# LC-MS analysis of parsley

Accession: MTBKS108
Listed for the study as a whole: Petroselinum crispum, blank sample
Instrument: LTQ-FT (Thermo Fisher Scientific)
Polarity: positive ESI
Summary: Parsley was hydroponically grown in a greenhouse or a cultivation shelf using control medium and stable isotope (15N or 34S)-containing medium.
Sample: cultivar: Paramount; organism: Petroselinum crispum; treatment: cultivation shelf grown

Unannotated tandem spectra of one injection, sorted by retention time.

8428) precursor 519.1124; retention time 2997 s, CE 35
271.096 100
433.132 23
475.244 4
501.106 3

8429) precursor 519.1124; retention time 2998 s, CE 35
271.111 100
272.181 24
433.159 23
434.131 10
475.129 4
501.163 3
476.147 1
502.178 1

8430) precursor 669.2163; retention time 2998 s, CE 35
651.444 100
625.424 79
357.086 57
650.526 42
566.144 29
607.251 29
633.405 28
548.992 25
501.035 24
606.387 23
539.245 20
594.228 19
604.282 19
540.563 18
659.945 18
519.358 16
647.236 15
511.457 15
477.360 14
436.090 13
327.163 12
284.326 12

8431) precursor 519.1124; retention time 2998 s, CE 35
272.070 100
271.100 71
434.225 32
273.069 19
433.363 10
435.127 9
476.201 6
502.155 4
503.131 2
477.249 2
475.576 1

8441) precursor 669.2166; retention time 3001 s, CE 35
651.410 100
357.206 93
539.839 49
339.127 34
496.488 32
660.223 32
240.949 31
584.447 27
594.544 25
625.417 25
624.367 23
635.335 20
650.288 19
634.726 18
325.319 18
309.285 17
608.220 17
607.513 16
587.565 16
606.847 16
633.091 15
332.143 12

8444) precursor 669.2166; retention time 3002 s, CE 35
651.482 100
540.746 69
652.419 40
609.760 31
257.940 29
543.357 28
505.244 27
607.966 25
633.189 24
407.236 24
486.304 23
523.174 21
531.377 19
358.375 17
626.341 17
615.307 16
601.608 15
648.413 14
625.322 13
248.058 13
612.241 13
397.299 13

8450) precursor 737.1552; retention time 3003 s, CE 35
605.171 100
271.086 59
519.158 11
651.127 5
561.253 4
403.245 2
587.229 2

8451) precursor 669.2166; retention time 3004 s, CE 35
357.272 100
651.515 76
625.303 60
650.417 55
607.513 41
608.755 37
539.590 36
313.185 36
632.614 35
636.408 32
407.422 24
536.418 22
522.321 20
639.334 19
642.271 19
339.172 19
548.502 15
551.254 14
319.267 14
483.471 13
428.216 13
637.341 13

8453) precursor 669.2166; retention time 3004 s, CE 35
540.959 100
595.295 96
652.221 71
641.209 68
626.252 56
606.056 54
637.496 53
605.273 46
602.629 40
643.349 38
651.378 36
653.472 36
323.231 34
378.353 31
645.997 30
523.288 30
633.566 30
536.095 29
571.898 28
357.134 27
506.755 26
634.628 25

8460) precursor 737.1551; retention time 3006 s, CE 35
605.186 100
271.081 60
519.193 12
651.093 4
561.181 4
719.082 1
403.232 1
587.217 1
693.235 1

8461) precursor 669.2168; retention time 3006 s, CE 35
358.171 100
651.599 92
647.768 68
652.433 65
345.132 57
626.268 46
540.459 44
625.371 41
596.234 39
607.380 39
281.082 35
534.569 34
552.739 32
508.267 32
305.338 31
615.405 28
606.730 27
608.606 26
522.493 24
280.120 22
396.225 22
488.846 21

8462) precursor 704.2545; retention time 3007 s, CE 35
686.392 100
685.420 76
614.011 74
572.233 44
623.342 41
639.399 40
656.108 32
557.386 31
660.135 31
660.736 29
533.328 27
573.275 24
490.486 22
511.431 21
618.584 21
628.544 20
688.357 19
512.319 19
574.727 19
587.141 16
419.399 15
429.274 15

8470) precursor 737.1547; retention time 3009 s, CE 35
605.166 100
271.063 71
519.169 12
561.189 6
651.179 5
403.173 3
587.224 2

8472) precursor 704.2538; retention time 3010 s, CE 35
686.191 100
685.370 93
572.092 42
587.310 38
667.097 33
433.696 33
531.611 30
435.165 28
508.492 28
527.333 26
556.049 26
535.436 25
599.294 25
688.579 23
471.771 22
245.084 21
557.561 21
530.549 20
659.433 20
640.587 19
575.626 18
244.120 17

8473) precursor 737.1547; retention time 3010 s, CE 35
605.205 100
271.120 60
606.181 18
519.156 12
272.111 6
651.151 6
561.194 5
403.267 2
520.293 2
587.250 1
562.265 1
719.217 1

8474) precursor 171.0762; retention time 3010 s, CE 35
129.963 100
89.017 47
152.954 34
126.032 21
154.044 17
143.001 14
129.112 12
125.107 9
109.083 8
71.970 6
156.054 5
135.017 4
111.052 3
112.946 2
99.000 1
122.925 1
162.146 1
87.030 1
84.946 1

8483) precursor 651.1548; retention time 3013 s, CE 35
271.076 100
519.152 61
433.189 5
565.233 4
475.268 2
501.236 2
403.171 2

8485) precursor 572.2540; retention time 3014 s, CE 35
407.171 100
424.984 100
231.011 99
389.090 99
248.986 63
361.024 50
406.447 38
343.092 38
303.121 31
424.349 19
360.396 15
371.003 14
260.876 12
536.914 11
213.062 10
273.040 9
320.997 8
242.909 7
285.039 7
536.291 6
518.975 6
248.187 6

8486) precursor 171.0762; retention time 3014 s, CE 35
130.061 100
89.020 62
152.986 40
125.995 31
154.060 23
142.974 11
108.908 8
111.045 8
125.103 6
135.062 4
93.069 3
156.100 3
128.041 3
158.949 2
112.872 2
73.032 2
97.038 1
83.907 1
127.099 1
84.966 1
76.913 1
141.125 1

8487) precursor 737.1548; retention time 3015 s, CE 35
605.205 100
271.080 81
606.172 37
519.165 19
272.093 16
520.190 6
651.078 5
561.128 5
652.192 3
403.241 3
719.284 2
587.292 2
562.195 1
489.193 1
693.193 1
317.071 1
647.272 1

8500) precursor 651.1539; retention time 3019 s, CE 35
271.066 100
519.148 62
433.181 5
565.226 4
475.175 3
403.128 2
501.184 1
633.179 1

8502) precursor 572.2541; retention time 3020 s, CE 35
406.944 100
424.821 64
231.010 61
389.216 52
248.836 48
361.132 34
302.979 24
343.107 24
360.382 9
320.975 9
273.084 8
260.926 7
371.035 6
424.154 6
212.987 5
285.043 5
536.751 4
396.096 4
554.331 4
302.351 3
267.060 3
405.356 2

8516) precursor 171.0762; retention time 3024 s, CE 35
129.958 100
89.046 39
153.082 21
126.004 20
142.914 14
154.070 12
111.088 5
125.047 5
109.019 4
112.939 4
135.019 4
72.022 3
127.062 3
124.134 2
140.958 1

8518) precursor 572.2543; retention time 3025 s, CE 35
231.020 100
407.135 81
424.952 73
389.154 72
248.904 65
361.118 35
406.490 32
343.084 27
424.279 23
360.392 16
303.162 15
213.096 14
370.960 12
554.278 10
273.000 8
242.967 7
320.702 6
536.360 5
267.033 5
285.119 5
537.178 5
508.043 4

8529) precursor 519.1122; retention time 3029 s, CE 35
271.111 100
433.127 4

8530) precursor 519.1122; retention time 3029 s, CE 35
271.110 100
272.114 42
433.128 5
434.236 3

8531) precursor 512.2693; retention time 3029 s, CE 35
339.015 100
320.999 55
494.776 51
338.326 14
320.324 13
162.900 10
493.747 7
502.790 5
302.961 4
380.198 3
476.074 2
319.346 2
476.958 2
176.782 2
467.901 2
356.228 2
390.381 2
447.828 2
391.437 1
438.463 1
315.324 1
332.693 1

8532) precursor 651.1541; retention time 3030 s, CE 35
271.117 100
519.178 65
272.202 13
520.232 11
565.159 6
433.119 5
475.180 3
403.175 2
566.148 1

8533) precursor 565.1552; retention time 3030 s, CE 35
271.053 100
433.185 46
317.092 5
403.274 4
547.406 3
546.535 1

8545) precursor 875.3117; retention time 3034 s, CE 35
745.212 100
857.274 100
856.375 96
727.381 91
864.046 61
746.397 50
567.413 49
568.479 45
419.272 42
597.723 38
854.283 38
670.462 35
728.401 29
598.535 27
472.273 21
744.334 20
566.036 20
479.094 20
616.182 20
420.260 19
491.386 18
593.427 17

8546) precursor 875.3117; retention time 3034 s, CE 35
857.520 100
746.277 45
728.409 38
844.008 30
858.456 28
840.001 22
599.711 21
834.227 21
550.354 21
567.231 19
835.543 18
599.010 18
831.495 16
746.948 14
842.302 14
734.108 13
753.814 12
783.357 12
721.767 12
568.597 10
771.475 9
832.262 9

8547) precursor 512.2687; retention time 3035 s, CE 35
339.028 100
320.935 56
494.919 51
320.271 13
338.321 13
494.194 9
162.986 9
303.114 4
493.400 3
502.944 3
318.974 3
158.956 2
476.511 2
389.846 1
466.449 1
334.184 1
438.518 1
380.245 1
420.112 1
284.853 1
447.159 1

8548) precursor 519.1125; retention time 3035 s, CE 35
271.093 100
272.064 32
433.096 3
434.228 1

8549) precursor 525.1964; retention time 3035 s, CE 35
450.955 100
459.913 88
486.964 21
308.104 16
515.868 14
515.266 14
451.826 14
460.815 11
386.427 10
393.119 8
441.976 6
408.962 5
408.131 5
178.986 5
506.562 4
422.484 3
309.152 3
487.777 2
507.530 2
478.979 2
478.193 2
364.013 2

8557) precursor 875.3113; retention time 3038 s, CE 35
856.315 100
598.556 87
857.233 56
616.386 47
727.464 47
745.201 46
746.533 41
831.249 40
857.846 35
728.110 29
567.297 27
504.190 27
549.300 24
709.467 22
827.685 19
599.446 18
839.499 18
613.999 18
453.271 16
705.052 15
634.498 15
581.264 14

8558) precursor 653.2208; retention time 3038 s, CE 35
271.098 100
520.188 98
272.067 90
519.155 22
323.165 19
521.255 18
273.142 14
623.238 12
313.070 12
566.178 9
295.201 8
325.178 8
635.398 8
434.244 7
311.267 7
291.170 6
617.346 6
587.164 5
401.359 5
605.081 5
634.384 4
433.098 4

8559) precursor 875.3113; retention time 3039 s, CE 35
857.313 100
745.992 92
858.420 89
747.381 57
746.597 57
842.688 56
728.491 56
599.057 49
505.532 47
832.443 46
567.773 36
809.282 35
727.483 28
651.126 27
831.108 25
457.401 24
681.441 23
729.575 20
439.101 19
685.271 17
640.389 17
781.008 16

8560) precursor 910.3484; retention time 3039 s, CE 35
709.537 100
855.493 87
892.608 85
777.542 74
891.646 69
821.983 61
747.520 52
708.026 40
639.316 38
813.359 37
852.496 37
723.527 34
763.352 32
586.253 28
780.582 26
787.015 25
575.057 22
895.388 21
738.679 21
584.976 20
772.413 20
896.116 19

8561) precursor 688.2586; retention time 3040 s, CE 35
558.400 100
380.328 100
653.268 75
670.369 44
559.519 43
496.513 30
669.314 29
540.569 29
651.020 28
381.298 27
541.398 23
652.521 23
557.761 18
593.409 14
597.233 13
378.192 13
656.258 12
623.065 10
346.241 9
382.209 9
356.807 9
511.434 8

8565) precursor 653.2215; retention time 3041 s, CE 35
271.079 100
520.173 84
272.087 82
323.168 65
623.253 36
311.155 35
519.386 33
313.186 33
295.182 32
325.197 27
635.278 25
521.229 21
617.267 17
605.157 16
291.251 15
587.266 14
341.028 14
401.298 13
365.282 12
599.294 12
273.263 9
566.200 9

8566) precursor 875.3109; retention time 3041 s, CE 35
857.586 100
727.259 83
745.121 80
856.861 75
599.812 46
746.308 36
728.424 30
830.649 27
726.149 25
567.264 24
421.429 22
651.307 22
598.559 22
810.433 21
813.736 18
492.495 15
812.292 15
683.629 15
615.893 14
616.555 14
568.480 14
535.541 14

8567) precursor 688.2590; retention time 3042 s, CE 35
559.523 100
380.323 75
558.401 51
653.215 48
626.672 46
614.426 45
670.336 42
512.711 31
669.657 28
623.212 27
541.368 27
566.434 27
421.389 24
567.458 24
553.986 18
673.004 17
381.343 16
431.250 16
519.557 15
344.052 14
433.130 13
655.465 13

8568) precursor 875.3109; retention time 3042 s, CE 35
746.251 100
857.330 92
858.419 58
728.476 57
729.421 41
599.352 36
567.386 35
420.367 27
617.481 25
844.264 21
813.428 18
719.777 15
747.075 14
446.167 14
740.633 13
616.711 13
488.667 13
597.483 13
831.585 13
854.548 12
742.158 11
511.471 11

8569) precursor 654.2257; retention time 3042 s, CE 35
323.217 100
313.186 58
295.091 47
623.272 46
325.279 44
311.152 39
635.302 28
291.239 22
605.220 22
341.104 20
617.200 19
401.296 19
521.320 18
587.131 17
272.214 16
271.093 15
365.108 14
599.259 10
419.238 9
636.386 8
431.333 8
437.229 8

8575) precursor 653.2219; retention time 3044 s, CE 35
323.219 100
313.095 55
623.199 52
295.112 52
311.207 46
520.144 45
271.107 43
325.237 40
272.073 39
635.256 34
291.211 23
605.212 21
617.199 18
283.214 16
401.233 15
341.080 15
587.180 15
599.149 14
365.127 14
419.256 11
335.193 10
521.278 9

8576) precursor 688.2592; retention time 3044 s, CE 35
381.260 100
558.404 49
399.957 48
332.145 46
623.140 45
529.020 35
353.403 34
495.473 32
599.176 31
613.570 31
595.316 30
604.303 26
656.082 25
619.216 24
525.520 21
572.340 19
643.463 18
670.560 17
437.117 16
380.438 16
534.352 16
524.487 15

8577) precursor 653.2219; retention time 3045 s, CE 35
323.226 100
313.031 63
325.194 51
623.179 50
295.191 49
311.123 38
635.143 27
605.193 21
617.230 20
291.224 19
587.202 18
401.265 17
419.300 16
341.077 15
365.189 12
599.156 11
271.122 11
283.159 9
521.201 8
272.182 7
431.282 6
449.217 6

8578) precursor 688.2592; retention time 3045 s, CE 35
671.540 100
653.116 70
644.422 43
527.540 37
657.322 36
522.996 28
415.107 27
478.082 22
541.382 20
599.529 19
469.449 18
480.226 17
674.404 17
323.380 16
287.018 15
503.011 15
427.351 14
432.431 14
539.197 14
566.548 14
585.200 13
587.069 12

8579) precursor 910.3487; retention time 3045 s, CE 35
891.535 100
780.269 72
709.476 69
602.274 59
708.241 52
892.208 38
814.506 35
654.189 34
711.602 28
895.460 27
760.298 27
837.639 26
834.568 25
574.340 25
781.191 25
892.841 25
877.009 23
777.673 20
322.342 19
747.832 18
822.474 18
763.316 18

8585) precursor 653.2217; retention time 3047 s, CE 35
323.142 100
313.095 64
623.178 48
311.131 46
295.131 45
325.219 44
635.215 30
401.298 24
291.201 23
605.199 22
617.193 21
587.297 19
365.262 15
341.253 13
419.164 13
599.252 12
521.229 12
271.106 11
283.156 9
273.051 9
437.299 8
431.250 8

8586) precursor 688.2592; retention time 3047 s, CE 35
654.028 100
624.234 35
671.526 29
622.793 22
561.380 20
308.966 19
481.473 18
509.603 16
527.286 15
324.315 15
653.184 15
446.831 14
672.480 13
645.328 11
513.243 11
323.062 11
662.957 11
649.847 10
241.049 9
404.685 9
559.669 9
258.220 9

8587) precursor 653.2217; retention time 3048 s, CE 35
636.171 100
323.244 86
324.136 85
624.155 80
313.123 70
325.192 63
618.169 56
312.157 55
295.133 49
326.229 45
588.200 42
314.033 41
402.259 34
606.190 33
341.720 31
296.061 30
522.050 26
292.049 26
271.126 26
625.098 24
273.144 22
589.281 22

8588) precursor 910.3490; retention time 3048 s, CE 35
709.984 100
891.526 70
897.707 52
547.468 51
866.810 51
670.540 45
847.543 44
778.150 43
873.190 41
892.372 40
681.690 34
721.313 33
271.115 28
822.242 28
620.579 28
783.289 26
639.360 26
689.757 25
584.432 24
272.224 24
586.606 22
772.513 22

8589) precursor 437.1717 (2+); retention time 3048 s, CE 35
428.201 100
363.601 28
582.317 6
419.336 5
390.603 3
548.416 3
405.758 3
308.087 3
372.796 2
371.957 2
274.140 2
145.030 2
453.314 1
179.037 1

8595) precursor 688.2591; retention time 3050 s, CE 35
654.155 100
653.461 58
624.195 32
323.338 16
672.223 14
671.408 14
543.451 12
644.513 9
655.302 8
526.463 8
326.257 8
415.138 8
325.164 7
324.388 6
579.719 6
311.316 6
509.267 6
304.348 6
670.681 6
560.473 6
561.458 6
570.963 6

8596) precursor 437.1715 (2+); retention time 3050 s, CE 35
428.186 100
363.690 25
582.203 8
144.967 4
390.711 4
405.702 3
419.322 3
308.132 3
548.377 3
274.140 2
453.296 2
362.851 2
179.020 1
372.688 1
371.909 1
398.796 1

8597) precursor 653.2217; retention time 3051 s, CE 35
624.071 100
324.198 77
323.230 73
636.225 71
313.185 67
618.299 41
588.227 40
325.183 39
311.075 38
314.149 37
295.082 37
312.171 36
326.144 34
296.183 32
606.007 29
402.209 21
637.199 21
420.419 21
271.180 20
291.270 19
272.117 19
600.390 18

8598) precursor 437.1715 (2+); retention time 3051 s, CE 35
428.323 100
363.842 19
582.179 7
390.819 3
145.043 3
405.844 3
274.067 3
583.268 2
419.422 2
453.215 2
548.242 1
354.785 1
372.516 1
308.058 1

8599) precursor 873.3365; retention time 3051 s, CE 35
744.383 100
726.451 47
855.533 43
597.394 36
615.302 30
419.258 17
453.334 16
566.441 13
708.422 11
811.518 10
854.791 9
579.470 9
582.272 9
725.803 9
548.433 7
837.469 6
651.460 4
437.384 4
743.134 4
565.462 3
293.130 3
275.106 2

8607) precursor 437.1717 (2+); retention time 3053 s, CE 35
428.255 100
363.726 23
582.294 14
144.995 6
405.697 5
274.137 5
390.779 4
453.253 3
419.248 2
548.349 2
354.826 2
308.158 2
372.146 1
372.854 1

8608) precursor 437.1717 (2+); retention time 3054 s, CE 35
428.333 100
363.850 23
582.239 10
145.046 5
274.059 3
453.119 3
405.682 2
583.329 2
419.367 2
390.705 2
354.896 2
548.358 2
308.238 1
406.313 1
275.213 1
372.688 1

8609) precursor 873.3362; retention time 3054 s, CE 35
744.359 100
726.328 71
855.339 55
597.321 41
615.222 31
453.256 25
708.431 13
579.396 12
419.241 12
582.360 12
743.689 9
566.393 8
548.239 8
811.500 5
275.224 5
651.372 5
837.486 4
437.350 3
600.319 3
507.324 2
435.199 2
565.431 2

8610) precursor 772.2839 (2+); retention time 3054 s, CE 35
754.429 100
873.531 50
635.792 46
654.284 43
653.371 40
668.583 39
626.247 38
724.623 38
468.542 33
709.237 30
623.366 29
529.227 26
359.628 25
581.676 22
328.182 22
610.386 20
755.702 19
564.134 17
695.849 16
638.460 16
742.627 15
678.052 14
